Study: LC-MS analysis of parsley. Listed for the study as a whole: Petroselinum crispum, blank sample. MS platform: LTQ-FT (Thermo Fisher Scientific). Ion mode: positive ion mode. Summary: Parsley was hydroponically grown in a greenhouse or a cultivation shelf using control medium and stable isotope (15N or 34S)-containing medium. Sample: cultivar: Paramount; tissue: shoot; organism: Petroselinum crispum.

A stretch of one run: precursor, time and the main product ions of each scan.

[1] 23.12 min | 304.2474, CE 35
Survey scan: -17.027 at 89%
| m/z | rel. int. |
|---|---|
| 142.086 | 55 |
| 199.086 | 98 |
| 244.834 | 43 |
| 257.940 | 30 |
| 262.874 | 356 |
| 268.169 | 31 |
| 274.117 | 65 |
| 280.817 | 34 |
| 286.183 | 999 |
| 286.920 | 618 |

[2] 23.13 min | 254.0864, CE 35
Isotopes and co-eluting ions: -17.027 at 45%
| m/z | rel. int. |
|---|---|
| 176.056 | 35 |
| 194.132 | 75 |
| 206.003 | 46 |
| 208.076 | 75 |
| 210.111 | 80 |
| 218.911 | 880 |
| 236.146 | 437 |
| 236.885 | 999 |

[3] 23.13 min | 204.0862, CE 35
| m/z | rel. int. |
|---|---|
| 60.001 | 681 |
| 84.963 | 109 |
| 95.957 | 141 |
| 113.977 | 487 |
| 126.089 | 267 |
| 127.062 | 53 |
| 134.056 | 284 |
| 138.040 | 156 |
| 143.938 | 141 |
| 144.981 | 490 |
| 155.979 | 184 |
| 158.065 | 999 |
| 162.830 | 723 |
| 168.028 | 759 |
| 175.994 | 62 |
| 180.835 | 156 |
| 186.037 | 580 |
| 187.058 | 210 |

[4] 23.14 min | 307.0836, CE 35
| m/z | rel. int. |
|---|---|
| 129.934 | 999 |
| 164.193 | 67 |
| 176.137 | 135 |
| 231.200 | 36 |
| 260.987 | 100 |
| 289.011 | 116 |
| 299.215 | 75 |

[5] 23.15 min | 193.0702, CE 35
| m/z | rel. int. |
|---|---|
| 129.022 | 72 |
| 146.923 | 999 |
| 156.959 | 513 |
| 165.035 | 64 |
| 174.951 | 257 |

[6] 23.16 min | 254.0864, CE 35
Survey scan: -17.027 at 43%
| m/z | rel. int. |
|---|---|
| 194.069 | 61 |
| 195.154 | 55 |
| 206.007 | 40 |
| 208.150 | 136 |
| 210.234 | 89 |
| 235.993 | 295 |
| 236.872 | 999 |

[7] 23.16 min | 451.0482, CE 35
| m/z | rel. int. |
|---|---|
| 150.927 | 110 |
| 182.145 | 148 |
| 245.182 | 191 |
| 258.106 | 93 |
| 269.109 | 101 |
| 271.324 | 125 |
| 289.227 | 107 |
| 290.120 | 77 |
| 332.963 | 115 |
| 354.794 | 74 |
| 361.394 | 129 |
| 370.934 | 72 |
| 388.919 | 104 |
| 391.083 | 908 |
| 392.135 | 114 |
| 404.974 | 283 |
| 407.310 | 125 |
| 433.017 | 999 |

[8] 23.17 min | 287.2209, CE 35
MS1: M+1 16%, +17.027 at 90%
| m/z | rel. int. |
|---|---|
| 111.020 | 87 |
| 124.007 | 177 |
| 124.946 | 154 |
| 160.932 | 85 |
| 174.892 | 198 |
| 186.828 | 122 |
| 203.003 | 96 |
| 206.991 | 123 |
| 211.270 | 79 |
| 223.142 | 112 |
| 224.944 | 721 |
| 243.225 | 108 |
| 245.070 | 116 |
| 246.000 | 106 |
| 258.057 | 87 |
| 269.042 | 999 |
| 270.066 | 78 |
| 271.032 | 127 |

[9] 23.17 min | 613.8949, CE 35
| m/z | rel. int. |
|---|---|
| 289.249 | 45 |
| 355.149 | 672 |
| 356.042 | 55 |
| 369.149 | 34 |
| 409.176 | 32 |
| 451.149 | 158 |
| 484.185 | 999 |
| 485.081 | 221 |
| 595.213 | 195 |
| 596.314 | 59 |

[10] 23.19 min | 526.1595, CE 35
| m/z | rel. int. |
|---|---|
| 181.991 | 652 |
| 346.294 | 500 |
| 351.054 | 475 |
| 384.149 | 705 |
| 407.179 | 248 |
| 428.113 | 247 |
| 464.731 | 435 |
| 480.056 | 187 |
| 482.189 | 999 |
| 490.494 | 393 |
| 508.750 | 352 |
| 509.388 | 335 |

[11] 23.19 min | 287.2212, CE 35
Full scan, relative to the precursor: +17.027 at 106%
| m/z | rel. int. |
|---|---|
| 123.976 | 262 |
| 124.936 | 506 |
| 174.931 | 260 |
| 186.905 | 271 |
| 188.839 | 96 |
| 206.050 | 151 |
| 207.210 | 90 |
| 222.964 | 372 |
| 225.090 | 989 |
| 227.070 | 161 |
| 241.231 | 93 |
| 245.072 | 131 |
| 246.090 | 95 |
| 251.127 | 147 |
| 257.273 | 157 |
| 257.917 | 116 |
| 268.950 | 999 |
| 278.179 | 286 |

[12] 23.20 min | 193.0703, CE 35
| m/z | rel. int. |
|---|---|
| 116.975 | 30 |
| 129.046 | 74 |
| 146.949 | 999 |
| 156.959 | 437 |
| 164.836 | 121 |
| 174.917 | 274 |
| 176.136 | 44 |

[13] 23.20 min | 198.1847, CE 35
| m/z | rel. int. |
|---|---|
| 68.960 | 500 |
| 78.948 | 251 |
| 80.970 | 510 |
| 82.942 | 786 |
| 85.956 | 236 |
| 92.990 | 440 |
| 94.970 | 535 |
| 96.954 | 999 |
| 100.011 | 354 |
| 106.942 | 600 |
| 111.019 | 430 |
| 114.048 | 322 |
| 121.032 | 463 |
| 125.006 | 240 |
| 128.125 | 325 |
| 162.907 | 359 |
| 179.963 | 991 |
| 180.962 | 354 |

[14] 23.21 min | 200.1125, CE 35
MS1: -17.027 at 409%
| m/z | rel. int. |
|---|---|
| 69.950 | 68 |
| 83.975 | 77 |
| 87.917 | 61 |
| 110.936 | 112 |
| 112.084 | 126 |
| 115.979 | 63 |
| 121.989 | 140 |
| 128.068 | 66 |
| 135.855 | 72 |
| 152.084 | 89 |
| 154.042 | 285 |
| 158.886 | 799 |
| 164.087 | 118 |
| 167.977 | 86 |
| 170.135 | 59 |
| 172.142 | 282 |
| 182.109 | 978 |
| 183.018 | 999 |

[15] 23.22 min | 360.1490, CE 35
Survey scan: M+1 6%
| m/z | rel. int. |
|---|---|
| 126.983 | 62 |
| 144.834 | 106 |
| 148.084 | 33 |
| 151.861 | 36 |
| 162.799 | 63 |
| 180.001 | 75 |
| 270.019 | 55 |
| 273.867 | 35 |
| 276.783 | 81 |
| 288.832 | 240 |
| 316.094 | 48 |
| 324.345 | 463 |
| 325.049 | 997 |
| 328.762 | 42 |
| 341.954 | 526 |
| 342.867 | 999 |

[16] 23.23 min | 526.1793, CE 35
| m/z | rel. int. |
|---|---|
| 151.836 | 164 |
| 178.215 | 330 |
| 182.153 | 869 |
| 363.904 | 797 |
| 364.971 | 466 |
| 405.989 | 302 |
| 428.187 | 999 |
| 444.480 | 944 |
| 508.362 | 263 |

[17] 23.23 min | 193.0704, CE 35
| m/z | rel. int. |
|---|---|
| 128.959 | 63 |
| 146.930 | 999 |
| 156.939 | 467 |
| 164.953 | 93 |
| 174.894 | 244 |

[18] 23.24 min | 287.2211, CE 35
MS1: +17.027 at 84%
| m/z | rel. int. |
|---|---|
| 107.021 | 54 |
| 124.078 | 123 |
| 125.005 | 584 |
| 156.834 | 47 |
| 174.893 | 110 |
| 183.151 | 54 |
| 201.115 | 98 |
| 214.928 | 66 |
| 222.926 | 327 |
| 225.017 | 432 |
| 227.192 | 183 |
| 227.911 | 83 |
| 240.926 | 293 |
| 245.829 | 165 |
| 259.107 | 188 |
| 269.106 | 999 |
| 270.072 | 206 |
| 271.016 | 379 |

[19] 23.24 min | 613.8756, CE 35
| m/z | rel. int. |
|---|---|
| 271.028 | 56 |
| 288.980 | 64 |
| 355.132 | 692 |
| 356.221 | 108 |
| 451.060 | 195 |
| 452.008 | 51 |
| 466.109 | 32 |
| 484.217 | 999 |
| 485.165 | 110 |
| 595.196 | 170 |

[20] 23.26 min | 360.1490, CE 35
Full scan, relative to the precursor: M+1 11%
| m/z | rel. int. |
|---|---|
| 132.090 | 57 |
| 151.193 | 57 |
| 152.078 | 63 |
| 152.984 | 45 |
| 162.907 | 53 |
| 179.912 | 151 |
| 198.197 | 77 |
| 269.876 | 47 |
| 276.966 | 36 |
| 289.249 | 41 |
| 307.139 | 68 |
| 314.252 | 33 |
| 316.177 | 50 |
| 325.220 | 380 |
| 341.865 | 243 |
| 342.921 | 999 |
| 345.014 | 39 |
| 351.075 | 31 |

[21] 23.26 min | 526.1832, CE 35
| m/z | rel. int. |
|---|---|
| 192.123 | 168 |
| 233.730 | 235 |
| 304.084 | 141 |
| 395.093 | 196 |
| 397.366 | 114 |
| 405.758 | 141 |
| 410.284 | 469 |
| 466.948 | 402 |
| 470.171 | 141 |
| 480.089 | 127 |
| 507.947 | 999 |
| 510.935 | 387 |

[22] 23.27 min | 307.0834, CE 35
| m/z | rel. int. |
|---|---|
| 129.949 | 999 |
| 164.003 | 83 |
| 176.049 | 250 |
| 260.854 | 131 |
| 275.703 | 539 |
| 278.780 | 32 |
| 289.203 | 130 |
| 299.182 | 131 |

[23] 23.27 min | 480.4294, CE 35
| m/z | rel. int. |
|---|---|
| 282.323 | 361 |
| 300.123 | 436 |
| 302.034 | 255 |
| 304.998 | 534 |
| 309.141 | 238 |
| 314.959 | 180 |
| 318.174 | 932 |
| 332.103 | 296 |
| 333.243 | 267 |
| 348.662 | 384 |
| 382.139 | 999 |
| 404.822 | 340 |
| 414.142 | 201 |
| 421.164 | 355 |
| 443.735 | 238 |
| 452.287 | 459 |
| 462.252 | 236 |
| 463.317 | 562 |

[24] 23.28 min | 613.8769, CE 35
| m/z | rel. int. |
|---|---|
| 270.986 | 95 |
| 288.970 | 46 |
| 355.128 | 620 |
| 356.242 | 95 |
| 409.300 | 52 |
| 451.310 | 230 |
| 484.147 | 999 |
| 485.214 | 208 |
| 538.240 | 31 |
| 570.308 | 33 |
| 595.260 | 202 |

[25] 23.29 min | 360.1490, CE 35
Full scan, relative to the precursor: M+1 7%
| m/z | rel. int. |
|---|---|
| 144.966 | 79 |
| 151.043 | 87 |
| 152.058 | 71 |
| 153.102 | 61 |
| 180.029 | 131 |
| 198.116 | 130 |
| 259.262 | 63 |
| 270.289 | 68 |
| 283.250 | 124 |
| 288.840 | 124 |
| 300.999 | 64 |
| 306.895 | 114 |
| 314.909 | 65 |
| 324.322 | 651 |
| 325.024 | 999 |
| 341.239 | 100 |
| 342.409 | 856 |
| 343.141 | 513 |

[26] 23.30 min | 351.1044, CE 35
| m/z | rel. int. |
|---|---|
| 128.884 | 32 |
| 173.992 | 40 |
| 188.185 | 34 |
| 207.265 | 34 |
| 219.230 | 98 |
| 226.051 | 46 |
| 272.921 | 45 |
| 289.247 | 91 |
| 291.161 | 34 |
| 292.096 | 46 |
| 297.110 | 55 |
| 305.005 | 160 |
| 308.151 | 40 |
| 316.339 | 40 |
| 319.216 | 77 |
| 323.150 | 79 |
| 333.169 | 999 |
| 334.166 | 90 |

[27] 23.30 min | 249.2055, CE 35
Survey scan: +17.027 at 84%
| m/z | rel. int. |
|---|---|
| 114.851 | 359 |
| 116.975 | 185 |
| 173.118 | 999 |
| 175.158 | 100 |
| 188.968 | 37 |
| 191.026 | 41 |
| 203.095 | 70 |
| 231.120 | 197 |

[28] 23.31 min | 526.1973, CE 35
| m/z | rel. int. |
|---|---|
| 164.999 | 140 |
| 314.774 | 228 |
| 334.092 | 173 |
| 363.923 | 625 |
| 375.383 | 221 |
| 403.244 | 420 |
| 428.030 | 583 |
| 437.488 | 999 |
| 482.140 | 263 |
| 484.950 | 321 |
| 490.025 | 206 |
| 508.612 | 140 |

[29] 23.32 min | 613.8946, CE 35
| m/z | rel. int. |
|---|---|
| 271.167 | 78 |
| 289.078 | 124 |
| 355.155 | 592 |
| 356.253 | 122 |
| 451.193 | 163 |
| 452.177 | 36 |
| 466.209 | 94 |
| 484.078 | 999 |
| 485.229 | 190 |
| 595.349 | 152 |

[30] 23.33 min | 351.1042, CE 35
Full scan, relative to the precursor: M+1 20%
| m/z | rel. int. |
|---|---|
| 170.063 | 34 |
| 188.136 | 95 |
| 191.232 | 58 |
| 256.197 | 135 |
| 273.083 | 43 |
| 276.145 | 33 |
| 286.250 | 92 |
| 289.073 | 103 |
| 291.291 | 51 |
| 305.177 | 57 |
| 305.995 | 47 |
| 315.259 | 75 |
| 333.153 | 999 |
| 334.369 | 49 |
| 342.227 | 40 |

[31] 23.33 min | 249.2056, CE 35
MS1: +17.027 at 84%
| m/z | rel. int. |
|---|---|
| 100.988 | 70 |
| 114.892 | 293 |
| 116.948 | 160 |
| 172.955 | 999 |
| 174.968 | 55 |
| 203.034 | 70 |
| 230.964 | 294 |

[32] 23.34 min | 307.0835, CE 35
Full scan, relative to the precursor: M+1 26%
| m/z | rel. int. |
|---|---|
| 129.979 | 106 |
| 161.892 | 271 |
| 179.016 | 999 |
| 233.094 | 194 |
| 270.124 | 37 |
| 276.268 | 71 |
| 290.124 | 109 |
| 298.997 | 83 |

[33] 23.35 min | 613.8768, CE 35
| m/z | rel. int. |
|---|---|
| 271.082 | 49 |
| 272.067 | 36 |
| 289.137 | 82 |
| 355.168 | 593 |
| 356.025 | 137 |
| 409.266 | 66 |
| 451.199 | 229 |
| 466.124 | 31 |
| 484.075 | 999 |
| 485.175 | 247 |
| 515.235 | 30 |
| 539.254 | 33 |
| 570.337 | 35 |
| 595.133 | 137 |
| 596.298 | 49 |

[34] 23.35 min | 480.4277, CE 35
| m/z | rel. int. |
|---|---|
| 181.948 | 488 |
| 281.931 | 348 |
| 297.141 | 153 |
| 300.119 | 263 |
| 305.196 | 631 |
| 316.108 | 144 |
| 317.929 | 999 |
| 319.391 | 333 |
| 330.174 | 138 |
| 331.173 | 201 |
| 333.949 | 221 |
| 348.143 | 191 |
| 349.903 | 170 |
| 360.224 | 176 |
| 405.957 | 166 |
| 443.886 | 278 |
| 444.544 | 277 |
| 462.067 | 901 |

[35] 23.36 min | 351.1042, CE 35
| m/z | rel. int. |
|---|---|
| 114.959 | 33 |
| 158.199 | 32 |
| 188.110 | 72 |
| 189.062 | 165 |
| 203.128 | 91 |
| 231.076 | 34 |
| 239.106 | 99 |
| 256.837 | 175 |
| 261.115 | 59 |
| 288.009 | 69 |
| 289.149 | 83 |
| 291.106 | 52 |
| 300.708 | 59 |
| 305.061 | 217 |
| 307.235 | 35 |
| 314.357 | 41 |
| 319.191 | 44 |
| 333.137 | 999 |

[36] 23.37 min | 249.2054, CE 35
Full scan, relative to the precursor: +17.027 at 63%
| m/z | rel. int. |
|---|---|
| 100.959 | 41 |
| 114.898 | 350 |
| 116.952 | 117 |
| 173.019 | 999 |
| 174.883 | 64 |
| 193.123 | 51 |
| 203.035 | 80 |
| 231.106 | 149 |

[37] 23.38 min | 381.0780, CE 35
| m/z | rel. int. |
|---|---|
| 202.020 | 383 |
| 216.192 | 202 |
| 218.911 | 417 |
| 234.076 | 89 |
| 237.048 | 89 |
| 249.022 | 486 |
| 250.161 | 302 |
| 251.088 | 129 |
| 252.207 | 254 |
| 265.076 | 136 |
| 271.132 | 100 |
| 292.245 | 165 |
| 335.088 | 346 |
| 345.116 | 218 |
| 346.109 | 999 |
| 349.122 | 97 |
| 351.111 | 73 |
| 363.112 | 857 |

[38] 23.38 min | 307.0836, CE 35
| m/z | rel. int. |
|---|---|
| 129.905 | 102 |
| 144.006 | 35 |
| 161.910 | 281 |
| 178.957 | 999 |
| 233.105 | 189 |
| 243.010 | 39 |
| 276.015 | 54 |
| 290.159 | 65 |
| 299.024 | 90 |

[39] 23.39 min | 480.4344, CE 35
| m/z | rel. int. |
|---|---|
| 281.977 | 262 |
| 300.000 | 263 |
| 300.804 | 48 |
| 305.157 | 277 |
| 314.181 | 280 |
| 318.262 | 999 |
| 331.920 | 65 |
| 333.767 | 63 |
| 344.150 | 54 |
| 346.081 | 237 |
| 356.270 | 61 |
| 383.228 | 115 |
| 392.180 | 47 |
| 419.861 | 54 |
| 435.156 | 65 |
| 436.063 | 115 |
| 437.190 | 43 |
| 463.331 | 259 |

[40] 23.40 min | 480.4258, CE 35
| m/z | rel. int. |
|---|---|
| 145.927 | 171 |
| 206.169 | 108 |
| 228.247 | 127 |
| 230.172 | 107 |
| 251.146 | 271 |
| 260.953 | 217 |
| 281.981 | 588 |
| 300.080 | 538 |
| 305.138 | 430 |
| 318.195 | 970 |
| 319.118 | 125 |
| 390.861 | 107 |
| 405.190 | 121 |
| 416.255 | 138 |
| 419.082 | 186 |
| 435.171 | 138 |
| 444.492 | 143 |
| 462.024 | 999 |

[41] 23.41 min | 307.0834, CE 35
| m/z | rel. int. |
|---|---|
| 130.034 | 105 |
| 161.959 | 246 |
| 179.078 | 999 |
| 233.111 | 151 |
| 270.081 | 38 |
| 290.179 | 89 |
| 299.248 | 98 |

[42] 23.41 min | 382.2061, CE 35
| m/z | rel. int. |
|---|---|
| 132.056 | 945 |
| 166.997 | 108 |
| 213.080 | 108 |
| 215.989 | 141 |
| 220.094 | 361 |
| 235.048 | 999 |
| 244.193 | 86 |
| 252.109 | 165 |
| 253.078 | 441 |
| 289.149 | 123 |
| 307.023 | 89 |
| 318.153 | 188 |
| 319.230 | 85 |
| 338.120 | 385 |
| 346.191 | 155 |
| 346.913 | 113 |
| 364.004 | 745 |
| 365.173 | 217 |

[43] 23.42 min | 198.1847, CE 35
| m/z | rel. int. |
|---|---|
| 68.966 | 454 |
| 71.939 | 226 |
| 78.944 | 201 |
| 81.008 | 423 |
| 82.922 | 999 |
| 93.000 | 400 |
| 95.025 | 340 |
| 96.978 | 953 |
| 99.909 | 356 |
| 106.958 | 612 |
| 110.914 | 342 |
| 113.982 | 273 |
| 120.909 | 495 |
| 128.137 | 235 |
| 152.012 | 239 |
| 163.132 | 293 |
| 180.062 | 974 |
| 181.021 | 367 |

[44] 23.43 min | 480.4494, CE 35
| m/z | rel. int. |
|---|---|
| 211.069 | 159 |
| 259.305 | 159 |
| 260.311 | 219 |
| 282.144 | 781 |
| 305.297 | 970 |
| 318.179 | 666 |
| 319.034 | 164 |
| 333.214 | 178 |
| 346.224 | 303 |
| 347.120 | 227 |
| 362.068 | 469 |
| 382.067 | 542 |
| 388.110 | 308 |
| 392.199 | 234 |
| 419.446 | 179 |
| 444.131 | 158 |
| 462.169 | 999 |
| 463.056 | 248 |

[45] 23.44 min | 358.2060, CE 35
| m/z | rel. int. |
|---|---|
| 110.022 | 91 |
| 133.013 | 41 |
| 151.061 | 999 |
| 178.112 | 62 |
| 196.054 | 100 |
| 272.099 | 172 |
| 312.384 | 77 |
| 313.083 | 173 |
| 314.156 | 97 |
| 340.326 | 116 |

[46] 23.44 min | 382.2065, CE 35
| m/z | rel. int. |
|---|---|
| 131.984 | 999 |
| 148.012 | 79 |
| 156.109 | 143 |
| 220.251 | 153 |
| 235.098 | 584 |
| 251.130 | 345 |
| 253.148 | 183 |
| 277.951 | 80 |
| 300.970 | 128 |
| 319.921 | 92 |
| 323.040 | 78 |
| 334.358 | 89 |
| 336.081 | 283 |
| 337.918 | 130 |
| 345.826 | 82 |
| 346.896 | 215 |
| 364.238 | 356 |
| 364.950 | 146 |

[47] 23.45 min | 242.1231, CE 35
| m/z | rel. int. |
|---|---|
| 84.981 | 74 |
| 127.899 | 91 |
| 158.008 | 82 |
| 161.044 | 59 |
| 172.865 | 55 |
| 180.055 | 221 |
| 183.003 | 599 |
| 196.132 | 314 |
| 197.171 | 150 |
| 198.242 | 94 |
| 200.896 | 221 |
| 205.001 | 58 |
| 206.157 | 122 |
| 214.003 | 95 |
| 218.906 | 81 |
| 224.131 | 999 |
| 225.079 | 373 |
| 232.893 | 94 |

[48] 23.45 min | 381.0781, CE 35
| m/z | rel. int. |
|---|---|
| 201.022 | 718 |
| 202.090 | 209 |
| 215.874 | 218 |
| 219.146 | 484 |
| 233.919 | 431 |
| 249.070 | 451 |
| 249.985 | 395 |
| 251.215 | 827 |
| 252.142 | 860 |
| 260.862 | 217 |
| 299.989 | 240 |
| 316.992 | 642 |
| 321.026 | 226 |
| 335.131 | 791 |
| 346.217 | 999 |
| 349.120 | 278 |
| 358.296 | 316 |
| 362.872 | 679 |

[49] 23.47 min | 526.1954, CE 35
| m/z | rel. int. |
|---|---|
| 181.972 | 764 |
| 183.166 | 496 |
| 243.886 | 268 |
| 346.067 | 288 |
| 348.299 | 301 |
| 364.183 | 435 |
| 377.967 | 570 |
| 381.016 | 353 |
| 389.129 | 610 |
| 394.168 | 388 |
| 394.841 | 351 |
| 408.163 | 547 |
| 411.932 | 254 |
| 437.931 | 293 |
| 482.155 | 999 |
| 491.070 | 289 |
| 508.102 | 961 |
| 509.098 | 873 |

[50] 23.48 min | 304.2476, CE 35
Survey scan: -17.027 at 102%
| m/z | rel. int. |
|---|---|
| 131.963 | 62 |
| 142.174 | 89 |
| 172.105 | 49 |
| 198.909 | 84 |
| 229.190 | 42 |
| 258.135 | 72 |
| 260.191 | 45 |
| 262.825 | 128 |
| 268.149 | 37 |
| 269.017 | 76 |
| 286.175 | 999 |
| 286.883 | 610 |

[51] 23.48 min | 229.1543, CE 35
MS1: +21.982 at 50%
| m/z | rel. int. |
|---|---|
| 70.009 | 166 |
| 113.984 | 40 |
| 123.937 | 86 |
| 128.997 | 33 |
| 142.002 | 999 |
| 146.941 | 35 |
| 170.074 | 92 |
| 211.015 | 178 |

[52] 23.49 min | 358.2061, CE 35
| m/z | rel. int. |
|---|---|
| 110.012 | 106 |
| 150.976 | 999 |
| 178.069 | 79 |
| 196.178 | 174 |
| 272.183 | 206 |
| 294.823 | 41 |
| 312.989 | 111 |
| 314.124 | 133 |
| 340.266 | 144 |

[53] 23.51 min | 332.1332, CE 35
| m/z | rel. int. |
|---|---|
| 152.012 | 73 |
| 170.093 | 86 |
| 314.101 | 999 |

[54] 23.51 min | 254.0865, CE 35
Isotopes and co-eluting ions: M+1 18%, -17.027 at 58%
| m/z | rel. int. |
|---|---|
| 175.986 | 47 |
| 194.093 | 113 |
| 195.169 | 99 |
| 197.122 | 36 |
| 206.003 | 55 |
| 208.141 | 142 |
| 210.177 | 82 |
| 218.111 | 144 |
| 218.908 | 957 |
| 236.230 | 544 |
| 236.881 | 999 |

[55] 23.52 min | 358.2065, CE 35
| m/z | rel. int. |
|---|---|
| 110.050 | 68 |
| 151.070 | 999 |
| 178.076 | 64 |
| 196.060 | 184 |
| 272.177 | 114 |
| 312.708 | 178 |
| 314.151 | 56 |
| 340.291 | 75 |

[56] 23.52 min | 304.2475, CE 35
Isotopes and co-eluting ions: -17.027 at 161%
| m/z | rel. int. |
|---|---|
| 142.099 | 73 |
| 198.958 | 50 |
| 204.243 | 39 |
| 240.089 | 51 |
| 258.143 | 75 |
| 259.212 | 34 |
| 262.915 | 95 |
| 286.183 | 999 |
| 287.085 | 399 |

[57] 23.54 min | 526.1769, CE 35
| m/z | rel. int. |
|---|---|
| 175.987 | 174 |
| 201.837 | 160 |
| 288.064 | 585 |
| 317.977 | 223 |
| 352.103 | 185 |
| 353.110 | 338 |
| 357.129 | 584 |
| 359.832 | 316 |
| 363.693 | 308 |
| 388.234 | 190 |
| 407.864 | 249 |
| 410.306 | 160 |
| 428.127 | 172 |
| 467.246 | 185 |
| 479.676 | 999 |
| 480.804 | 140 |
| 506.038 | 338 |
| 508.127 | 689 |

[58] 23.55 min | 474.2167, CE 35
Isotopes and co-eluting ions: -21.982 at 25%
| m/z | rel. int. |
|---|---|
| 148.123 | 166 |
| 181.111 | 107 |
| 221.919 | 138 |
| 289.049 | 307 |
| 293.960 | 285 |
| 311.748 | 589 |
| 325.144 | 100 |
| 342.215 | 314 |
| 344.833 | 278 |
| 356.090 | 127 |
| 396.036 | 147 |
| 412.969 | 186 |
| 429.403 | 424 |
| 435.818 | 117 |
| 454.203 | 156 |
| 456.117 | 999 |
| 456.953 | 306 |
| 464.835 | 172 |

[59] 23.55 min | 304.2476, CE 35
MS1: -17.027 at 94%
| m/z | rel. int. |
|---|---|
| 131.988 | 42 |
| 142.061 | 123 |
| 176.025 | 32 |
| 181.163 | 31 |
| 199.106 | 41 |
| 228.188 | 40 |
| 238.090 | 33 |
| 241.225 | 37 |
| 243.997 | 34 |
| 258.155 | 77 |
| 262.800 | 85 |
| 268.075 | 33 |
| 286.144 | 999 |
| 286.954 | 542 |

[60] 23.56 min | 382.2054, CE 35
| m/z | rel. int. |
|---|---|
| 132.016 | 999 |
| 156.053 | 97 |
| 219.082 | 78 |
| 220.197 | 306 |
| 227.252 | 151 |
| 234.998 | 844 |
| 236.010 | 106 |
| 251.273 | 104 |
| 253.091 | 672 |
| 266.135 | 113 |
| 283.275 | 143 |
| 301.955 | 67 |
| 307.022 | 161 |
| 336.171 | 358 |
| 337.240 | 139 |
| 341.020 | 84 |
| 346.824 | 245 |
| 363.893 | 440 |
